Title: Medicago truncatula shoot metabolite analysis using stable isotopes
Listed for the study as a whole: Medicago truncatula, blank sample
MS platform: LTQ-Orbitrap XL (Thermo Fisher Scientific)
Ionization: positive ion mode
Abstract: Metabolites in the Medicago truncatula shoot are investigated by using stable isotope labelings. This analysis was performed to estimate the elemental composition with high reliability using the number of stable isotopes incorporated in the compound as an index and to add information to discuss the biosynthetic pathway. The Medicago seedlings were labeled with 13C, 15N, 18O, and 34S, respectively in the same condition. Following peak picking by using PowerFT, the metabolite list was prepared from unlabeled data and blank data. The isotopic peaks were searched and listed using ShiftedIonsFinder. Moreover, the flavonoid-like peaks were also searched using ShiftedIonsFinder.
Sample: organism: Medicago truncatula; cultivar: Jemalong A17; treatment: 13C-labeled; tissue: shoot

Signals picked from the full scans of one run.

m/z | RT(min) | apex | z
173.106 | 15.36 | 1.9e5 | -
426.247 | 15.36 | 1.8e5 | -
166.096 | 15.36 | 1.8e5 | -
173.114 | 15.36 | 1.8e5 | -
431.202 | 15.36 | 1.8e5 | -
584.333 | 15.36 | 1.6e5 | 1
340.196 | 15.36 | 1.6e5 | -
166.096 | 15.36 | 1.5e5 | 1
166.098 | 15.36 | 1.5e5 | -
166.074 | 15.36 | 1.4e5 | -
103.054 | 15.36 | 1.4e5 | -
166.099 | 15.36 | 1.4e5 | -
250.039 | 15.36 | 1.4e5 | -
337.186 | 15.36 | 1.3e5 | -
497.198 | 15.36 | 1.3e5 | 1
346.216 | 15.36 | 1.2e5 | -
166.089 | 15.39 | 5.7e5 | 1
488.167 | 15.39 | 4.4e5 | 1
174.118 | 15.39 | 2.2e5 | -
345.070 | 15.39 | 2.0e5 | 1
495.191 | 15.39 | 1.9e5 | -
494.187 | 15.39 | 1.2e5 | -
476.236 | 15.41 | 2.4e5 | -
475.233 | 15.41 | 2.1e5 | -
470.216 | 15.41 | 1.9e5 | -
478.243 | 15.41 | 1.3e5 | 1
473.226 | 15.41 | 1.2e5 | -
469.212 | 15.43 | 2.3e5 | -
477.239 | 15.43 | 1.9e5 | -
468.209 | 15.43 | 1.9e5 | -
474.229 | 15.43 | 1.7e5 | -
317.094 | 15.43 | 1.6e5 | -
471.219 | 15.43 | 1.5e5 | -
467.206 | 15.43 | 1.4e5 | -
466.202 | 15.43 | 1.2e5 | -
382.171 | 15.46 | 2.3e5 | -
325.112 | 15.46 | 1.8e5 | -
326.115 | 15.46 | 1.8e5 | -
321.160 | 15.49 | 5.3e5 | -
320.156 | 15.49 | 4.8e5 | -
319.153 | 15.49 | 4.2e5 | -
322.163 | 15.49 | 3.5e5 | -
356.154 | 15.49 | 3.4e5 | -
475.215 | 15.49 | 2.9e5 | -
318.150 | 15.49 | 2.7e5 | -
323.166 | 15.49 | 2.3e5 | -
357.157 | 15.49 | 1.9e5 | -
358.161 | 15.49 | 1.8e5 | -
340.170 | 15.49 | 1.8e5 | -
472.205 | 15.49 | 1.7e5 | -
324.108 | 15.49 | 1.7e5 | -
476.218 | 15.49 | 1.5e5 | -
359.164 | 15.49 | 1.4e5 | -
360.167 | 15.49 | 1.4e5 | -
317.146 | 15.49 | 1.3e5 | -
474.212 | 15.52 | 3.5e5 | -
473.208 | 15.52 | 3.0e5 | -
348.233 | 15.52 | 1.4e5 | -
230.139 | 15.58 | 1.5e5 | -
201.095 | 15.61 | 4.5e5 | -
240.181 | 15.61 | 4.2e5 | 1
202.099 | 15.61 | 3.2e5 | -
208.119 | 15.61 | 3.1e5 | -
207.116 | 15.61 | 2.8e5 | -
203.102 | 15.61 | 2.5e5 | -
206.112 | 15.61 | 2.3e5 | -
205.109 | 15.61 | 2.2e5 | -
204.106 | 15.61 | 2.2e5 | -
209.122 | 15.61 | 2.0e5 | -
222.074 | 15.61 | 1.5e5 | -
195.123 | 15.64 | 1.9e5 | 1
525.245 | 15.64 | 1.3e5 | -
526.248 | 15.64 | 1.3e5 | 1
237.087 | 15.68 | 1.8e5 | -
195.088 | 15.71 | 6.0e5 | -
395.153 | 15.71 | 1.4e5 | -
354.171 | 15.71 | 1.3e5 | -
355.175 | 15.71 | 1.3e5 | -
126.055 | 15.75 | 2.1e5 | -
396.156 | 15.75 | 1.4e5 | -
323.119 | 15.79 | 2.6e5 | -
322.116 | 15.79 | 1.5e5 | -
356.154 | 15.82 | 5.8e5 | -
357.157 | 15.82 | 3.3e5 | -
358.161 | 15.82 | 3.1e5 | -
377.133 | 15.82 | 2.9e5 | 1
359.164 | 15.82 | 2.5e5 | -
360.167 | 15.82 | 2.0e5 | -
369.198 | 15.82 | 2.0e5 | -
368.194 | 15.82 | 1.9e5 | -
367.191 | 15.82 | 1.8e5 | -
366.187 | 15.82 | 1.7e5 | -
365.184 | 15.82 | 1.6e5 | -
362.174 | 15.82 | 1.6e5 | -
361.171 | 15.82 | 1.5e5 | -
363.177 | 15.82 | 1.5e5 | -
370.201 | 15.82 | 1.3e5 | -
364.181 | 15.82 | 1.2e5 | -
406.239 | 15.85 | 2.6e5 | 1
405.235 | 15.85 | 2.1e5 | -
227.103 | 15.88 | 1.6e5 | 1
225.135 | 15.91 | 7.0e5 | -
224.132 | 15.91 | 6.8e5 | -
401.132 | 15.91 | 5.9e5 | -
223.128 | 15.91 | 5.3e5 | -
400.129 | 15.91 | 4.2e5 | -
222.125 | 15.91 | 3.5e5 | -
399.125 | 15.91 | 3.2e5 | -
308.096 | 15.91 | 1.8e5 | -
310.103 | 15.91 | 1.7e5 | 1
250.127 | 15.91 | 1.7e5 | -
242.100 | 15.91 | 1.7e5 | -
249.124 | 15.91 | 1.6e5 | -
309.100 | 15.91 | 1.6e5 | -
307.093 | 15.91 | 1.4e5 | -
248.120 | 15.91 | 1.3e5 | -
398.122 | 15.91 | 1.3e5 | -
347.186 | 15.94 | 1.3e5 | -
346.182 | 15.94 | 1.3e5 | -
292.187 | 16.03 | 6.9e5 | -
295.197 | 16.03 | 5.8e5 | -
291.184 | 16.03 | 3.4e5 | -
290.180 | 16.03 | 1.5e5 | -
449.130 | 16.06 | 1.3e5 | -
224.095 | 16.16 | 2.5e5 | -
223.092 | 16.16 | 2.1e5 | -
161.066 | 16.19 | 1.5e5 | -
265.136 | 16.23 | 6.7e5 | 1
264.132 | 16.23 | 5.8e5 | -
261.626 | 16.23 | 5.6e5 | 2
261.124 | 16.23 | 4.6e5 | -
382.197 | 16.23 | 4.2e5 | 2
381.696 | 16.23 | 3.8e5 | -
502.769 | 16.23 | 3.4e5 | 2
263.129 | 16.23 | 2.7e5 | -
260.180 | 16.23 | 2.7e5 | -
260.622 | 16.23 | 2.6e5 | -
259.177 | 16.23 | 2.5e5 | -
182.081 | 16.23 | 2.2e5 | -
168.077 | 16.23 | 2.2e5 | -
381.194 | 16.23 | 2.2e5 | -
327.106 | 16.23 | 2.0e5 | -
243.154 | 16.23 | 1.9e5 | -
242.151 | 16.23 | 1.7e5 | -
326.103 | 16.23 | 1.6e5 | -
170.071 | 16.23 | 1.6e5 | -
170.573 | 16.23 | 1.6e5 | -
506.279 | 16.23 | 1.6e5 | -
568.250 | 16.23 | 1.5e5 | 1
161.567 | 16.23 | 1.5e5 | -
567.247 | 16.23 | 1.5e5 | -
288.212 | 16.23 | 1.4e5 | -
505.276 | 16.23 | 1.4e5 | -
225.143 | 16.23 | 1.4e5 | -
287.208 | 16.23 | 1.3e5 | -
224.140 | 16.23 | 1.2e5 | -
380.692 | 16.23 | 1.2e5 | -
260.121 | 16.23 | 1.2e5 | -
169.081 | 16.26 | 2.5e5 | -
181.579 | 16.26 | 1.6e5 | 1
417.160 | 16.26 | 1.5e5 | -
416.157 | 16.26 | 1.4e5 | -
415.153 | 16.26 | 1.3e5 | -
364.183 | 16.33 | 1.2e5 | -
135.102 | 16.36 | 4.2e5 | -
228.123 | 16.36 | 1.4e5 | -
243.183 | 16.36 | 1.2e5 | -
164.102 | 16.39 | 4.4e5 | -
165.105 | 16.39 | 3.9e5 | -
163.098 | 16.39 | 2.8e5 | -
317.192 | 16.44 | 6.7e5 | -
397.119 | 16.44 | 4.2e5 | -
322.147 | 16.44 | 3.9e5 | -
303.175 | 16.44 | 3.9e5 | 1
302.172 | 16.44 | 3.9e5 | -
344.220 | 16.44 | 3.1e5 | -
171.065 | 16.44 | 2.3e5 | -
170.563 | 16.44 | 2.2e5 | 1
301.168 | 16.44 | 2.1e5 | -
402.124 | 16.44 | 2.1e5 | -
316.188 | 16.44 | 2.1e5 | -
396.115 | 16.44 | 1.7e5 | -
343.216 | 16.44 | 1.3e5 | -
340.128 | 16.44 | 1.3e5 | -
423.114 | 16.46 | 1.3e5 | -
164.102 | 16.49 | 6.5e5 | -
165.105 | 16.49 | 5.9e5 | -
163.098 | 16.49 | 4.1e5 | -
158.081 | 16.49 | 2.6e5 | -
162.095 | 16.49 | 2.4e5 | -
160.088 | 16.49 | 2.3e5 | -
159.085 | 16.49 | 1.7e5 | -
161.091 | 16.49 | 1.3e5 | -
209.159 | 16.52 | 2.0e5 | -
210.163 | 16.52 | 1.9e5 | -
208.156 | 16.52 | 1.5e5 | -
344.175 | 16.55 | 2.7e5 | -
345.178 | 16.55 | 2.2e5 | -
342.168 | 16.55 | 1.5e5 | -
343.171 | 16.58 | 2.4e5 | -
338.155 | 16.58 | 2.2e5 | 1
337.151 | 16.58 | 1.7e5 | -
167.013 | 16.69 | 3.8e5 | -
158.003 | 16.69 | 2.1e5 | -
195.088 | 16.73 | 5.7e5 | -
416.374 | 16.73 | 1.3e5 | -
445.175 | 16.76 | 1.8e5 | 1
340.114 | 16.80 | 6.1e5 | 1
305.077 | 16.80 | 5.5e5 | 1
323.088 | 16.80 | 4.6e5 | 1
345.070 | 16.80 | 2.4e5 | 1
366.189 | 16.80 | 1.9e5 | -
367.192 | 16.80 | 1.4e5 | -
365.185 | 16.84 | 2.4e5 | -
364.182 | 16.84 | 2.3e5 | -
362.175 | 16.84 | 1.8e5 | -
363.179 | 16.84 | 1.7e5 | -
334.172 | 16.87 | 5.3e5 | -
333.169 | 16.87 | 5.3e5 | -
332.165 | 16.87 | 4.1e5 | -
335.175 | 16.87 | 3.3e5 | -
331.162 | 16.87 | 1.9e5 | -
339.127 | 16.87 | 1.3e5 | -
338.124 | 16.87 | 1.3e5 | -
359.165 | 16.87 | 1.3e5 | -
171.149 | 16.95 | 4.0e5 | -
361.172 | 16.95 | 2.1e5 | -
360.168 | 16.95 | 1.9e5 | -
378.198 | 16.95 | 1.2e5 | -
239.149 | 17.06 | 3.4e5 | -
256.176 | 17.06 | 1.9e5 | -
375.179 | 17.09 | 1.5e5 | -
374.176 | 17.09 | 1.3e5 | -
505.240 | 17.13 | 1.9e5 | -
533.174 | 17.13 | 1.2e5 | -
342.176 | 17.17 | 5.7e5 | 1
353.213 | 17.17 | 5.1e5 | -
354.217 | 17.17 | 4.7e5 | -
352.210 | 17.17 | 4.0e5 | -
351.207 | 17.17 | 3.0e5 | -
347.132 | 17.17 | 2.9e5 | 1
358.169 | 17.17 | 2.9e5 | -
355.220 | 17.17 | 2.4e5 | -
359.172 | 17.17 | 2.3e5 | -
350.203 | 17.17 | 2.0e5 | -
357.165 | 17.17 | 1.9e5 | -
376.181 | 17.17 | 1.6e5 | -
356.162 | 17.17 | 1.4e5 | -
349.200 | 17.17 | 1.4e5 | -
325.150 | 17.17 | 1.3e5 | 1
284.161 | 17.25 | 1.6e5 | -
298.186 | 17.28 | 1.4e5 | 1
308.131 | 17.32 | 2.8e5 | -
307.127 | 17.32 | 2.7e5 | -
309.134 | 17.32 | 1.7e5 | -
195.088 | 17.36 | 5.9e5 | -
368.158 | 17.36 | 2.7e5 | -
367.154 | 17.36 | 2.6e5 | -
238.111 | 17.36 | 2.5e5 | -
239.114 | 17.36 | 2.2e5 | -
366.151 | 17.36 | 2.1e5 | -
369.161 | 17.36 | 1.8e5 | -
237.108 | 17.36 | 1.6e5 | -
306.124 | 17.36 | 1.4e5 | -
365.148 | 17.36 | 1.3e5 | -
353.135 | 17.40 | 3.0e5 | -
419.119 | 17.40 | 2.9e5 | -
354.138 | 17.40 | 1.2e5 | -
236.077 | 17.43 | 1.6e5 | -
232.064 | 17.43 | 1.6e5 | 1
231.061 | 17.43 | 1.5e5 | -
237.081 | 17.43 | 1.5e5 | -
407.192 | 17.50 | 1.4e5 | -
307.169 | 17.53 | 1.9e5 | -
340.131 | 17.56 | 7.0e5 | 1
649.307 | 17.56 | 6.7e5 | -
648.304 | 17.56 | 6.2e5 | -
361.200 | 17.56 | 5.4e5 | -
650.310 | 17.56 | 4.9e5 | 1
647.300 | 17.56 | 4.8e5 | -
362.203 | 17.56 | 4.7e5 | -
330.159 | 17.56 | 4.5e5 | -
336.118 | 17.56 | 4.4e5 | 2
654.262 | 17.56 | 4.2e5 | -
298.131 | 17.56 | 4.2e5 | -
299.135 | 17.56 | 3.9e5 | -
653.259 | 17.56 | 3.9e5 | -
198.061 | 17.56 | 3.2e5 | -
198.563 | 17.56 | 3.1e5 | -
363.207 | 17.56 | 3.1e5 | -
360.197 | 17.56 | 3.1e5 | -
238.074 | 17.56 | 3.0e5 | -
652.256 | 17.56 | 3.0e5 | -
655.266 | 17.56 | 3.0e5 | -
646.297 | 17.56 | 3.0e5 | -
239.077 | 17.56 | 2.9e5 | -
297.128 | 17.56 | 2.6e5 | -
344.238 | 17.56 | 2.6e5 | -
343.235 | 17.56 | 2.5e5 | -
300.138 | 17.56 | 2.5e5 | -
197.560 | 17.56 | 2.4e5 | -
237.070 | 17.56 | 2.2e5 | -
656.269 | 17.56 | 2.2e5 | 1
335.617 | 17.56 | 2.1e5 | -
651.253 | 17.56 | 2.1e5 | -
199.065 | 17.56 | 2.0e5 | -
240.081 | 17.56 | 1.9e5 | -
132.056 | 17.56 | 1.9e5 | -
133.059 | 17.56 | 1.7e5 | -
359.193 | 17.56 | 1.7e5 | -
650.249 | 17.56 | 1.7e5 | -
645.294 | 17.56 | 1.6e5 | -
113.096 | 17.56 | 1.6e5 | -
334.614 | 17.56 | 1.6e5 | -
342.231 | 17.56 | 1.6e5 | -
329.155 | 17.56 | 1.4e5 | -
281.124 | 17.56 | 1.4e5 | -
197.058 | 17.56 | 1.3e5 | -
493.687 | 17.56 | 1.2e5 | 2
493.185 | 17.56 | 1.2e5 | -
268.082 | 17.61 | 2.6e5 | 1
252.110 | 17.64 | 1.8e5 | -
251.106 | 17.64 | 1.8e5 | -
363.179 | 17.71 | 3.2e5 | -
364.183 | 17.71 | 3.0e5 | -
362.176 | 17.71 | 2.4e5 | -
365.186 | 17.71 | 2.0e5 | -
513.202 | 17.71 | 1.3e5 | -
361.172 | 17.71 | 1.3e5 | -
184.003 | 17.79 | 1.2e5 | -
211.117 | 17.85 | 4.0e5 | -
196.097 | 17.85 | 2.1e5 | -
359.178 | 17.88 | 6.3e5 | 1
356.168 | 17.88 | 4.8e5 | -
209.140 | 17.88 | 4.1e5 | 1
214.157 | 17.88 | 3.6e5 | 1
355.165 | 17.88 | 3.1e5 | -
386.203 | 17.88 | 2.8e5 | 1
345.131 | 17.88 | 2.7e5 | 1
354.161 | 17.88 | 1.8e5 | -
396.236 | 17.88 | 1.6e5 | -
395.233 | 17.88 | 1.5e5 | -
392.223 | 17.88 | 1.3e5 | -
583.300 | 17.90 | 3.1e5 | 1
573.267 | 17.90 | 2.9e5 | 1
582.297 | 17.90 | 2.6e5 | -
562.265 | 17.90 | 2.6e5 | -
581.294 | 17.90 | 2.2e5 | -
579.287 | 17.90 | 1.8e5 | -
580.290 | 17.90 | 1.7e5 | -
560.259 | 17.90 | 1.6e5 | -
561.262 | 17.92 | 2.6e5 | -
563.269 | 17.92 | 2.2e5 | 1
208.108 | 17.95 | 7.1e5 | -
206.095 | 17.95 | 4.8e5 | 1
146.060 | 17.95 | 4.4e5 | 1
415.208 | 17.95 | 4.3e5 | -
193.088 | 17.95 | 4.0e5 | -
426.245 | 17.95 | 3.3e5 | -
427.248 | 17.95 | 3.3e5 | -
192.084 | 17.95 | 2.9e5 | -
414.205 | 17.95 | 2.8e5 | -
425.242 | 17.95 | 2.7e5 | -
428.252 | 17.95 | 2.5e5 | -
424.238 | 17.95 | 2.2e5 | -
144.081 | 17.95 | 2.0e5 | -
289.050 | 17.95 | 1.9e5 | 1
423.235 | 17.95 | 1.8e5 | -
159.092 | 17.95 | 1.8e5 | -
429.255 | 17.95 | 1.7e5 | 1
413.201 | 17.95 | 1.3e5 | -
589.339 | 17.97 | 6.4e5 | -
594.356 | 17.97 | 4.7e5 | 1
191.081 | 17.97 | 1.6e5 | -
588.336 | 17.99 | 4.7e5 | -
587.332 | 17.99 | 3.0e5 | -
579.305 | 17.99 | 2.8e5 | -
601.262 | 17.99 | 2.1e5 | 1
578.302 | 17.99 | 1.4e5 | -
205.082 | 17.99 | 1.2e5 | -
395.252 | 18.01 | 6.7e5 | -
397.258 | 18.01 | 5.3e5 | -
394.248 | 18.01 | 4.9e5 | -
400.207 | 18.01 | 3.0e5 | -
401.210 | 18.01 | 2.9e5 | -
393.245 | 18.01 | 2.6e5 | -
402.214 | 18.01 | 2.4e5 | 1
398.262 | 18.01 | 2.4e5 | -
399.204 | 18.01 | 2.0e5 | -
392.241 | 18.01 | 1.3e5 | -
398.200 | 18.01 | 1.2e5 | -
208.590 | 18.01 | 1.2e5 | -
135.102 | 18.04 | 6.6e5 | 1
180.160 | 18.04 | 2.5e5 | 1
414.198 | 18.04 | 1.2e5 | -
186.957 | 18.09 | 3.5e5 | -
158.962 | 18.09 | 1.8e5 | -
416.374 | 18.09 | 1.3e5 | -
420.182 | 18.09 | 1.3e5 | -
353.135 | 18.12 | 2.6e5 | -
